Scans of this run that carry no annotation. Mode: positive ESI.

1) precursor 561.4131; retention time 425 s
strong (>30%): 561.410
medium (5-30%): 265.142 266.144 433.329
weak (<5%): 149.134 175.148 253.144 254.249 434.328 521.379

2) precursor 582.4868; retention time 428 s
strong (>30%): 579.460 580.461 582.488
medium (5-30%): 149.131 153.126 265.176 304.226 360.288 416.353 417.355
weak (<5%): 164.069 307.225 399.323 474.317

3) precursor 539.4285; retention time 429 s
strong (>30%): 149.045 167.055 281.049 296.293 299.063 300.062 301.060 313.320
medium (5-30%): 258.242 310.304 328.319 344.977 415.039 536.438

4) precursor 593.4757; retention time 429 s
strong (>30%): 593.476
medium (5-30%): 267.157 491.373 591.461
weak (<5%): 207.174 251.162 254.174 263.237 305.245 319.258 492.372 519.401 533.415 590.442

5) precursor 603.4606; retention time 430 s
strong (>30%): 267.157 603.461
medium (5-30%): 268.158 268.190 307.188 461.359 601.481
weak (<5%): 237.147 251.164 310.238 333.240 359.293 433.328 462.371

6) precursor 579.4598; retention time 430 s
strong (>30%): 579.460
medium (5-30%): 265.176 295.225 304.224 307.222 416.350 576.420 577.444
weak (<5%): 149.131 251.161 267.158 297.244 477.356 519.406

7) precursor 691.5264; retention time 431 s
strong (>30%): 395.255 691.527
medium (5-30%): 396.258 689.498
weak (<5%): 278.172 355.266 356.265 393.222 397.258 399.333 463.335 547.392 557.448 688.517

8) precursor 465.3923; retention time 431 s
strong (>30%): 336.328 465.391
medium (5-30%): 179.067 195.099 267.191 281.207 282.209 295.223 321.135 337.326 463.331

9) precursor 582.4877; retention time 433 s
strong (>30%): 582.488
medium (5-30%): 304.227 305.230 416.353 417.356 579.459 580.464
weak (<5%): 149.131 164.070 167.142 265.175 295.226 399.322 498.392

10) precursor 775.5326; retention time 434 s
strong (>30%): 775.532
medium (5-30%): 251.120 335.222 365.195 369.277 465.318 479.262 491.335 492.346 547.401 621.434 647.455 661.470 773.606

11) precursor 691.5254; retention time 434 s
strong (>30%): 395.256 691.528
medium (5-30%): 396.258 689.499
weak (<5%): 251.125 355.257 356.264 393.223 397.256 547.383

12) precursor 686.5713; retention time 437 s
strong (>30%): 355.262
medium (5-30%): 159.115 213.164 241.192 337.250 356.265 369.276 395.255
weak (<5%): 207.139 227.144 247.164 338.257 357.273 648.536

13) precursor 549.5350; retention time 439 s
strong (>30%): 240.234 271.274 350.343
medium (5-30%): 183.171 241.236 253.265 254.248 272.277 336.323 351.344 367.366 368.370 394.174 549.533

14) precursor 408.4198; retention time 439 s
strong (>30%): 408.420
medium (5-30%): 282.275

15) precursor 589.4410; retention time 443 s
strong (>30%): 589.443
medium (5-30%): 293.172 433.330 547.397
weak (<5%): 155.106 237.145 251.127 265.178 279.193 294.177 337.269 434.332 548.397 587.458

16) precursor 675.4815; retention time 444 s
strong (>30%): 675.481
medium (5-30%): 265.141 266.144 379.211 380.212 433.330 547.396 548.401
weak (<5%): 251.125 381.226 391.285 434.334 505.388 545.452

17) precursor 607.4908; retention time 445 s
strong (>30%): 281.172 605.427 605.474 607.492
medium (5-30%): 282.177 505.385 563.427 604.463
weak (<5%): 173.116 267.155 293.243 533.413

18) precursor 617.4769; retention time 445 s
strong (>30%): 617.476
medium (5-30%): 267.155 281.174 282.177 321.205 461.363 540.006 615.495
weak (<5%): 187.130 265.174 277.255 375.286 475.375 475.991

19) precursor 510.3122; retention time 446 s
strong (>30%): 212.201
medium (5-30%): 198.185 213.204 230.212
weak (<5%): 149.134 156.140 170.157 231.217 254.246 263.236 282.282

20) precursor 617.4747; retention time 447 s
strong (>30%): 617.476
medium (5-30%): 321.207 461.361 475.375
weak (<5%): 155.108 293.248 433.328 462.371 476.379 477.982 540.014 558.018 615.531

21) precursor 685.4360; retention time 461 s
strong (>30%): 685.439
weak (<5%): 393.260

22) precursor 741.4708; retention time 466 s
strong (>30%): 495.266 496.270 551.329 552.332 607.392 608.395 663.456
medium (5-30%): 439.203 497.275 553.336 609.396 664.458 665.464
weak (<5%): 440.207

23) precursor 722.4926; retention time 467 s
strong (>30%): 495.267 551.329 552.332 607.394 608.394 663.456
medium (5-30%): 439.202 496.269 497.274 553.333 609.399 664.458 685.441 686.438

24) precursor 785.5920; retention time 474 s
strong (>30%): 785.591
weak (<5%): 782.618 783.616

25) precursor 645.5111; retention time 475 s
strong (>30%): 645.508
medium (5-30%): 321.244 349.236 475.379 643.527
weak (<5%): 461.363 489.394 643.476

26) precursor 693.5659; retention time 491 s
strong (>30%): 693.566
medium (5-30%): 277.184 333.243 335.259 655.568 657.553 659.566 660.561 690.563 691.468 691.552

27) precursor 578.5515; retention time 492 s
strong (>30%): 282.280 300.290 575.416
medium (5-30%): 240.232 263.239 268.264 269.268 280.265 283.283 299.309 301.294 350.341 576.416
weak (<5%): 245.227

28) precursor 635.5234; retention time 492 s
strong (>30%): 635.524
medium (5-30%): 265.179 307.226 351.290 633.459
weak (<5%): 153.127 167.146 236.173 245.231 265.251 293.243 533.418 632.506

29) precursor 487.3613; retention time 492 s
strong (>30%): 487.362
weak (<5%): 487.308

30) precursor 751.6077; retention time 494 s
strong (>30%): 751.608
medium (5-30%): 749.592
weak (<5%): 338.275 748.611

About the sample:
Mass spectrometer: maXis
Sample: method: LC-MS/MS, maXis Q-ToF, positive mode; run type: standard; material: synthetic acyl ester mixture with fatty acid C19:1
Dataset: Synthetic mixtures of acyl esters
